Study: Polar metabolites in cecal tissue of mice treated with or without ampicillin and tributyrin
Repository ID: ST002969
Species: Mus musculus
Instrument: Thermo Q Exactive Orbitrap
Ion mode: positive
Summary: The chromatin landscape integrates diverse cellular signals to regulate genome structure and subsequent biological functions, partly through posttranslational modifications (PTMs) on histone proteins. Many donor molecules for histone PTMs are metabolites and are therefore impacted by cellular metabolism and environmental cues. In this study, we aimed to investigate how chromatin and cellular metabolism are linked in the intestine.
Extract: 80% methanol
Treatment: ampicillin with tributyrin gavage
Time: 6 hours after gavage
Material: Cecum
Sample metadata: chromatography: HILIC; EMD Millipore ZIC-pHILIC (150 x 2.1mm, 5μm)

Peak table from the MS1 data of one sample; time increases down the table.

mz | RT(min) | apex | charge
244.191 | 10.17 | 1.2e5 | -
181.064 | 10.17 | 1.1e5 | -
210.124 | 10.17 | 9.0e4 | -
315.158 | 10.17 | 7.8e4 | -
476.177 | 10.18 | 1.2e5 | 1
512.174 | 10.18 | 1.1e5 | -
661.350 | 10.18 | 9.9e4 | 2
186.087 | 10.20 | 2.2e5 | -
298.097 | 10.20 | 1.6e5 | -
158.081 | 10.20 | 9.6e4 | -
148.042 | 10.23 | 1.5e5 | -
193.097 | 10.23 | 1.2e5 | -
120.102 | 10.23 | 8.0e4 | -
129.138 | 10.27 | 8.5e5 | -
276.196 | 10.27 | 3.4e5 | -
205.101 | 10.27 | 3.3e5 | -
282.049 | 10.27 | 3.2e5 | -
245.161 | 10.27 | 2.7e5 | -
322.143 | 10.30 | 5.4e5 | 1
114.091 | 10.30 | 4.9e5 | -
188.128 | 10.30 | 3.1e5 | -
223.108 | 10.30 | 2.9e5 | -
245.090 | 10.30 | 1.3e5 | -
209.107 | 10.30 | 1.1e5 | -
195.123 | 10.30 | 9.7e4 | -
155.107 | 10.30 | 9.7e4 | -
272.124 | 10.30 | 9.7e4 | -
455.181 | 10.30 | 7.2e5 | 1
509.161 | 10.30 | 1.6e5 | 1
537.241 | 10.30 | 1.1e5 | 1
129.102 | 10.33 | 6.6e5 | -
276.144 | 10.33 | 5.8e5 | -
266.075 | 10.33 | 4.6e5 | -
204.134 | 10.33 | 4.1e5 | -
113.047 | 10.33 | 1.7e5 | -
342.202 | 10.33 | 8.6e4 | -
185.128 | 10.33 | 8.6e4 | -
124.039 | 10.33 | 8.4e4 | -
312.111 | 10.33 | 7.8e4 | -
505.242 | 10.33 | 9.1e4 | 1
